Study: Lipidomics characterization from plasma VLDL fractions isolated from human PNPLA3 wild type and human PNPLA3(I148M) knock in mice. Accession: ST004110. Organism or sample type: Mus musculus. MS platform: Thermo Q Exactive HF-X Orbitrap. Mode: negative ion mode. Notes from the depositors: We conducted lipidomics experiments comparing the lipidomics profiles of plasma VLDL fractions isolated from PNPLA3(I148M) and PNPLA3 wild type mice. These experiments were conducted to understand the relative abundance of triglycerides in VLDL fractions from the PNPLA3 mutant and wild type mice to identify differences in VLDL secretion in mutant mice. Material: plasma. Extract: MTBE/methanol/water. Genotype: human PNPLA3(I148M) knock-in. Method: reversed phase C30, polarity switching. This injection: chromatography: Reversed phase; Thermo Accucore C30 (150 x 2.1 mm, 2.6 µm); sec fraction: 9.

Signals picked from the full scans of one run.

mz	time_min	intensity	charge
446.9064	25.57	5.6e4	-
356.9246	25.57	5.1e4	-
224.9807	25.58	6.7e4	-
221.8788	25.62	1.8e5	-
224.8800	25.62	1.5e5	-
218.8779	25.62	1.1e5	-
239.9030	25.62	7.9e4	-
365.8846	25.63	1.6e5	-
285.9092	25.63	1.5e5	-
275.8798	25.63	8.1e4	-
274.9608	25.63	7.8e4	-
243.0604	25.63	6.0e4	-
233.1257	25.66	1.2e5	-
226.9178	25.66	5.2e4	-
267.0682	25.66	4.4e4	-
301.1637	25.69	5.3e4	-
476.8606	25.69	5.0e4	-
215.8683	25.71	1.8e5	-
348.8596	25.71	1.8e5	-
203.0600	25.74	1.2e5	-
248.7300	25.77	5.2e4	-
440.8896	25.79	1.3e5	-
372.9019	25.80	1.8e5	-
502.8602	25.80	7.1e4	-
638.8359	25.80	4.7e4	-
303.9138	25.82	2.1e5	-
232.9314	25.82	1.8e5	-
227.8942	25.82	1.7e5	-
434.8725	25.82	9.0e4	-
570.8477	25.82	7.7e4	-
247.9831	25.82	5.2e4	-
544.8483	25.82	5.0e4	-
606.8203	25.82	4.7e4	-
204.9566	25.83	9.8e4	-
272.8991	25.85	7.1e4	-
263.9855	25.85	4.4e4	-
224.9767	25.88	6.8e4	-
249.0419	25.97	1.9e5	-
508.8766	26.00	8.7e4	-
215.1286	26.00	4.4e4	-
248.9497	26.03	7.6e4	-
511.7933	26.05	1.9e5	-
248.8499	26.06	5.6e4	-
224.9776	26.09	2.1e5	-
249.0237	26.09	2.1e5	-
303.9139	26.09	2.1e5	-
232.9317	26.09	2.0e5	-
562.8741	26.09	2.0e5	-
242.1765	26.09	1.9e5	-
222.9696	26.09	1.9e5	-
348.8602	26.09	1.9e5	-
299.9193	26.09	1.6e5	-
248.9405	26.09	1.6e5	-
424.8888	26.09	1.4e5	-
209.9265	26.09	1.3e5	-
539.7881	26.09	1.3e5	-
322.8872	26.09	1.2e5	-
319.8900	26.09	1.1e5	-
239.9030	26.09	9.8e4	-
392.8206	26.09	8.6e4	-
249.2143	26.09	6.3e4	-
294.1796	26.09	6.1e4	-
227.0285	26.11	1.2e5	-
250.9811	26.11	1.1e5	-
210.8977	26.11	5.7e4	-
371.1191	26.15	5.2e4	-
508.8766	26.22	4.7e4	-
224.9809	26.25	7.3e4	-
232.9315	26.26	1.5e5	-
209.9266	26.26	1.5e5	-
250.9813	26.26	1.5e5	-
222.8783	26.26	9.5e4	-
220.8775	26.26	9.5e4	-
246.8528	26.26	8.1e4	-
219.8785	26.26	7.4e4	-
365.8848	26.26	7.4e4	-
229.9372	26.26	6.2e4	-
273.0343	26.26	6.0e4	-
390.8717	26.28	7.6e4	-
200.9192	26.32	1.7e5	-
249.0061	26.34	9.3e4	-
249.0496	26.37	1.5e5	-
202.9181	26.40	1.6e5	-
245.9892	26.51	4.7e4	-
249.0063	26.54	9.1e4	-
224.9785	26.60	6.1e4	-
334.8981	26.63	5.2e4	-
209.9265	26.66	5.1e4	-
248.9431	26.69	7.4e4	-
249.0023	26.69	5.8e4	-
249.0508	26.72	9.6e4	-
212.9648	26.72	4.8e4	-
248.8967	26.79	1.3e5	-
248.8977	27.04	1.8e5	-
248.9401	27.05	7.7e4	-
248.9450	27.10	7.5e4	-
249.0410	27.11	8.8e4	-
249.0060	27.11	8.7e4	-
248.9052	27.23	1.6e5	-
225.8974	27.23	1.2e5	-
514.8940	27.23	4.7e4	-
224.9779	27.32	5.4e4	-
253.1449	27.32	4.6e4	-
248.8500	27.34	1.8e5	-
299.9193	27.34	1.6e5	-
250.9813	27.34	1.3e5	-
210.8976	27.34	1.2e5	-
273.0341	27.34	9.4e4	-
247.9832	27.34	8.9e4	-
250.8476	27.34	7.7e4	-
324.8691	27.34	7.6e4	-
212.8953	27.34	7.3e4	-
326.8660	27.34	6.2e4	-
269.9172	27.34	5.8e4	-
258.9166	27.34	5.6e4	-
275.8799	27.34	5.3e4	-
260.8767	27.34	4.4e4	-
257.9395	27.35	1.9e5	-
426.9684	27.35	1.8e5	-
248.9408	27.35	1.2e5	-
334.8981	27.35	5.1e4	-
316.0962	27.35	4.9e4	-
260.9164	27.37	6.6e4	-
446.7682	27.37	6.3e4	-
248.9050	27.38	2.0e5	-
446.9066	27.38	5.8e4	-
288.9368	27.38	4.9e4	-
249.0024	27.43	9.2e4	-
281.0839	27.49	4.4e4	-
248.9974	27.50	7.5e4	-
258.9163	27.50	4.6e4	-
248.9044	27.53	1.9e5	-
303.9141	27.65	2.0e5	-
215.8683	27.65	1.8e5	-
232.9321	27.65	6.2e4	-
225.7957	27.68	1.1e5	-
248.9495	27.68	9.8e4	-
325.1847	27.70	6.2e4	-
394.8911	27.74	5.9e4	-
438.8077	27.74	5.0e4	-
284.9431	27.74	4.8e4	-
235.9332	27.85	5.0e4	-
224.9790	27.88	8.1e4	-
258.9164	27.90	5.6e4	-
229.0375	27.90	4.9e4	-
212.9791	27.90	4.7e4	-
446.9066	27.91	4.4e4	-
246.8527	27.99	1.5e5	-
390.8723	27.99	7.7e4	-
269.9171	27.99	6.4e4	-
250.8475	27.99	5.9e4	-
324.8692	27.99	5.1e4	-
275.8798	27.99	4.7e4	-
253.0828	28.04	4.7e4	-
356.8881	28.05	5.2e4	-
284.9430	28.05	4.4e4	-
248.8967	28.11	2.0e5	-
438.8079	28.12	4.6e4	-
273.0344	28.14	1.9e5	-
285.9090	28.14	1.6e5	-
214.8795	28.14	1.1e5	-
248.9973	28.14	1.1e5	-
224.9801	28.14	9.5e4	-
248.8282	28.14	6.4e4	-
256.8812	28.14	5.9e4	-
322.8870	28.14	5.5e4	-
248.8502	28.15	1.6e5	-
229.0374	28.15	5.0e4	-
275.8795	28.15	4.4e4	-
250.9812	28.17	1.8e5	-
258.9163	28.17	1.1e5	-
324.8691	28.17	8.9e4	-
320.8870	28.17	6.0e4	-
312.9210	28.17	5.5e4	-
388.8744	28.17	5.1e4	-
335.8917	28.17	5.1e4	-
212.8953	28.17	5.1e4	-
456.8622	28.17	4.5e4	-
248.9406	28.22	1.5e5	-
253.0828	28.22	4.9e4	-
249.0020	28.25	1.2e5	-
249.0063	28.29	1.4e5	-
303.9138	28.32	1.9e5	-
232.9315	28.32	1.7e5	-
326.8658	28.32	4.4e4	-
312.0428	28.34	4.6e4	-
325.1845	28.37	5.5e4	-
235.9331	28.38	4.9e4	-
224.9803	28.40	5.9e4	-
249.9638	28.40	4.9e4	-
326.9040	28.41	4.8e4	-
335.8917	28.46	5.1e4	-
247.7949	28.46	4.5e4	-
248.7300	28.47	6.9e4	-
249.2139	28.47	4.9e4	-
212.9790	28.52	5.8e4	-
247.1055	28.52	5.0e4	-
229.0375	28.53	5.6e4	-
212.8953	28.53	4.5e4	-
224.9841	28.55	8.5e4	-
